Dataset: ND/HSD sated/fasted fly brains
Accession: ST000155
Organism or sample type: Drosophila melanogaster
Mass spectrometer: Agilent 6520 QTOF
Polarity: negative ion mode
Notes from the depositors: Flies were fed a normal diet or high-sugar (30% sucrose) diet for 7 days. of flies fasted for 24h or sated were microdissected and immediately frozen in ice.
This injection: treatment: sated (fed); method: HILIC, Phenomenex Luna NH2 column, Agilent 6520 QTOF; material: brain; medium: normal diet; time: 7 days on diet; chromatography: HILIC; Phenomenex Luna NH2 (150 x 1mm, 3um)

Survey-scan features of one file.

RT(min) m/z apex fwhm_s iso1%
15.03 208.934 9.2e2 31 -
15.06 247.040 1.6e3 7 -
15.06 220.885 8.7e2 10 -
15.08 285.048 9.0e2 7 -
15.08 217.004 8.3e2 34 -
15.10 234.919 9.8e2 9 -
15.10 134.973 7.9e2 36 -
15.10 285.044 7.6e2 9 -
15.11 227.100 2.3e3 5 -
15.13 233.925 1.1e3 44 -
15.13 249.035 7.8e2 15 -
15.13 253.020 7.6e2 9 -
15.15 208.072 7.3e2 17 -
15.18 247.043 1.6e3 30 -
15.20 173.957 2.6e3 143 -
15.20 174.108 1.2e3 13 -
15.21 195.084 1.8e3 10 -
15.21 301.026 8.3e2 43 -
15.21 336.899 7.8e2 14 -
15.21 205.053 7.4e2 51 -
15.25 267.036 1.6e3 55 -
15.25 156.947 1.6e3 49 -
15.25 285.045 8.0e2 12 -
15.28 310.896 7.4e2 23 -
15.30 329.159 1.3e3 53 -
15.30 195.082 1.3e3 12 -
15.30 248.872 8.5e2 15 -
15.33 279.042 2.9e3 53 -
15.33 357.017 1.2e3 21 -
15.33 219.029 8.8e2 28 -
15.33 234.920 8.4e2 12 -
15.33 336.895 7.5e2 15 -
15.33 253.024 7.4e2 10 -
15.33 227.199 7.3e2 12 -
15.36 243.074 2.2e3 56 -
15.38 137.035 1.8e3 16 -
15.40 258.921 1.2e3 132 -
15.48 138.941 1.5e3 53 -
15.48 283.010 8.1e2 20 -
15.50 212.911 1.1e3 43 -
15.51 247.040 1.4e3 10 -
15.51 190.900 9.7e2 21 -
15.53 220.887 2.2e3 28 -
15.53 270.880 2.0e3 34 -
15.53 255.233 1.6e3 46 16
15.53 270.928 1.2e3 36 -
15.53 336.898 8.6e2 15 -
15.53 249.027 7.2e2 19 -
15.55 201.064 2.3e3 53 -
15.55 114.926 2.0e3 25 -
15.55 156.989 1.9e3 44 -
15.55 317.000 9.5e2 8 -
15.55 283.014 9.1e2 11 -
15.55 254.876 8.4e2 7 -
15.56 236.860 1.9e3 16 -
15.56 150.944 9.8e2 21 -
15.56 230.859 8.2e2 29 -
15.56 254.957 7.7e2 8 -
15.58 248.870 1.5e3 19 -
15.58 183.055 9.0e2 23 -
15.60 192.903 1.9e3 38 -
15.60 208.069 7.3e2 39 -
15.61 286.911 8.1e2 9 -
15.63 303.930 1.4e3 4 -
15.63 115.077 7.2e2 30 -
15.66 209.978 1.7e3 14 -
15.66 316.091 1.2e3 12 -
15.66 307.898 1.1e3 11 -
15.66 338.072 7.5e2 7 -
15.68 343.949 1.6e3 15 -
15.68 287.955 8.8e2 14 -
15.68 251.988 7.6e2 15 -
15.70 303.929 1.8e3 10 -
15.70 71.015 1.6e3 14 -
15.70 291.924 1.6e3 12 -
15.71 495.997 1.3e3 9 -
15.71 511.976 1.1e3 6 -
15.71 346.987 1.1e3 8 -
15.71 380.933 1.1e3 5 -
15.71 344.097 7.6e2 13 -
15.73 225.952 2.4e3 15 -
15.73 474.018 2.3e3 8 -
15.73 114.020 2.3e3 18 -
15.73 458.042 1.3e3 7 -
15.73 381.908 1.0e3 15 -
15.73 227.948 8.7e2 13 -
15.76 270.880 7.2e2 15 -
15.78 472.057 9.5e2 7 -
15.80 488.033 1.2e3 10 -
15.80 361.000 1.1e3 7 -
15.80 267.962 7.3e2 16 -
15.81 510.013 8.9e2 5 -
15.83 376.976 2.7e3 15 19
15.85 243.072 9.9e2 15 -
15.85 358.113 9.2e2 20 -
15.85 361.005 9.1e2 11 -
15.85 150.944 9.0e2 9 -
15.85 394.959 8.8e2 8 -
15.85 396.071 7.2e2 12 -
15.88 330.106 2.0e3 19 -
15.88 524.029 1.6e3 13 -
15.88 502.046 8.9e2 16 -
15.88 446.958 7.5e2 16 -
15.90 319.038 1.7e3 19 -
15.90 337.062 1.7e3 12 -
15.90 368.061 1.2e3 24 -
15.90 319.942 8.5e2 22 -
15.90 220.885 7.7e2 8 -
15.91 375.018 2.5e3 15 -
15.91 578.002 2.4e3 16 29
15.91 357.967 1.4e3 18 -
15.91 354.044 1.3e3 26 -
15.91 1000.924 1.2e3 15 -
15.91 613.955 1.1e3 11 -
15.91 562.004 9.9e2 5 -
15.93 847.108 2.4e3 11 35
15.93 301.970 1.0e3 16 -
15.93 244.023 9.1e2 9 -
15.93 352.088 8.2e2 15 -
15.93 629.935 7.9e2 12 -
15.93 831.138 7.5e2 11 -
15.95 538.044 2.3e3 10 21
15.95 847.114 2.2e3 13 38
15.95 576.001 2.1e3 13 26
15.95 591.975 1.9e3 11 -
15.95 121.029 1.2e3 22 -
15.95 184.123 9.4e2 17 -
15.95 593.972 8.9e2 9 -
15.95 156.946 7.5e2 14 -
15.96 185.004 2.8e3 17 -
15.96 395.921 1.2e3 28 30
15.96 560.026 1.1e3 13 -
15.96 355.900 1.0e3 20 -
15.96 266.003 9.2e2 22 -
15.96 219.977 8.6e2 10 -
15.96 885.064 8.4e2 10 39
15.98 223.993 2.3e3 25 -
15.98 281.977 1.3e3 19 -
15.98 115.075 8.2e2 18 -
16.00 321.915 1.7e3 21 -
16.00 244.018 7.4e2 11 -
16.01 257.932 8.9e2 17 -
16.05 305.939 1.8e3 28 -
16.05 241.964 1.2e3 8 -
16.10 255.233 1.4e3 77 -
16.16 319.062 9.1e2 52 -
16.18 156.989 1.7e3 49 -
16.18 238.858 1.0e3 14 -
16.21 259.130 8.4e2 16 -
16.23 196.919 8.8e2 17 -
16.28 243.075 1.0e3 35 -
16.30 192.955 1.4e3 129 -
16.30 230.911 9.0e2 20 -
16.31 270.931 1.1e3 23 -
16.33 294.825 8.7e2 17 -
16.33 283.012 8.6e2 31 -
16.36 194.943 9.8e2 16 -
16.40 286.907 8.0e2 9 -
16.41 270.929 9.2e2 8 -
16.41 204.913 9.0e2 38 -
16.43 238.861 1.3e3 22 -
16.43 374.774 8.3e2 30 -
16.45 138.941 2.2e3 46 -
16.45 156.912 1.2e3 35 -
16.45 276.853 1.1e3 26 -
16.45 230.907 9.4e2 14 -
16.45 310.900 8.9e2 14 -
16.48 292.828 1.3e3 46 -
16.48 358.801 7.9e2 19 -
16.50 270.868 1.7e3 32 -
16.50 140.937 9.0e2 33 -
16.50 250.869 8.3e2 7 -
16.51 114.926 2.5e3 103 -
16.51 248.869 2.3e3 59 -
16.51 154.062 1.8e3 51 -
16.51 116.961 1.6e3 54 -
16.51 150.941 1.6e3 35 -
16.51 60.994 1.1e3 40 -
16.51 249.019 1.0e3 15 -
16.51 316.995 7.9e2 8 -
16.51 274.140 7.6e2 9 -
16.53 258.920 1.3e3 33 -
16.53 201.064 1.3e3 44 -
16.53 230.860 1.2e3 46 -
16.53 294.824 9.2e2 24 -
16.58 1041.045 1.6e3 9 -
16.58 176.044 9.5e2 33 -
16.58 198.905 7.7e2 16 -
16.60 192.902 2.6e3 108 -
16.60 292.890 1.6e3 14 -
16.60 134.934 9.4e2 26 -
16.61 381.994 8.7e2 15 -
16.65 315.042 1.9e3 14 -
16.65 250.866 7.2e2 5 -
16.66 190.899 1.3e3 88 -
16.66 286.908 7.8e2 13 -
16.68 156.989 1.3e3 27 -
16.68 270.926 8.5e2 11 -
16.71 198.904 8.1e2 13 -
16.73 140.938 1.0e3 24 -
